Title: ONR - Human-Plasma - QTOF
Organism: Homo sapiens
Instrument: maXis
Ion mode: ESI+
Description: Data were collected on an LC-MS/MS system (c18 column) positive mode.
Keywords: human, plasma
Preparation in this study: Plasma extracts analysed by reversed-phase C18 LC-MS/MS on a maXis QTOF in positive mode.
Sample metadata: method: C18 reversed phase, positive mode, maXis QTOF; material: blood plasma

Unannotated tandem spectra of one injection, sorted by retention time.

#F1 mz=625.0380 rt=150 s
331.9541 (1), 393.9699 (2), 413.9785 (1), 415.9722 (1), 455.9865 (2), 475.9937 (2), 477.9898 (4), 540.0057 (12), 541.0093 (1), 558.0166 (4), 622.0289 (100), 623.0316 (17)

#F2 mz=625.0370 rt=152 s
393.9700 (2), 413.9769 (2), 415.9727 (1), 455.9870 (2), 475.9940 (2), 477.9894 (4), 540.0054 (11), 541.0098 (1), 558.0176 (4), 622.0287 (100), 623.0311 (17)

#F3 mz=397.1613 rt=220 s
115.9604 (6), 140.0673 (6), 232.1653 (6), 361.1787 (10), 397.1583 (100)

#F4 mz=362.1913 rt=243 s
168.8580 (17), 262.9895 (15), 267.0533 (19), 362.1920 (100)

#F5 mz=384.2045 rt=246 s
183.1504 (6), 205.1278 (16), 382.1903 (7), 384.2046 (100)

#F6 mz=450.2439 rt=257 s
89.0582 (5), 157.0171 (4), 196.0870 (5), 233.0715 (3), 271.1291 (3), 273.1007 (3), 288.1989 (3), 447.2305 (4), 447.7320 (5), 450.2420 (100)

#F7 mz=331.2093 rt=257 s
186.9182 (2), 227.0762 (4), 227.1185 (3), 237.1015 (2), 243.1645 (3), 255.1121 (15), 256.1171 (2), 301.1105 (2), 329.1916 (6), 331.2083 (100)

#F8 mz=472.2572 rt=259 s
89.0619 (3), 245.0940 (2), 277.0970 (2), 290.2069 (6), 452.2600 (3), 469.2478 (8), 469.7544 (5), 472.2568 (100)

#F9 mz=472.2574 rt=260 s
80.9493 (5), 89.0609 (9), 142.9418 (7), 331.2152 (4), 447.2298 (4), 469.2421 (7), 469.7520 (6), 472.2579 (100)

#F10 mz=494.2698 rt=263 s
89.0595 (3), 133.0863 (5), 177.1102 (2), 300.1895 (3), 321.1176 (2), 332.2230 (5), 349.0285 (2), 469.7485 (2), 491.1645 (5), 491.2613 (3), 491.3061 (2), 492.1631 (3), 492.2973 (6), 494.2687 (100)

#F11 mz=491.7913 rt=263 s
332.2293 (17), 333.0659 (38), 489.1624 (100), 490.1683 (37)

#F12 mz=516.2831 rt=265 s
133.0872 (3), 277.0972 (2), 295.1550 (2), 513.3054 (3), 513.7784 (3), 514.2929 (5), 516.2821 (100)
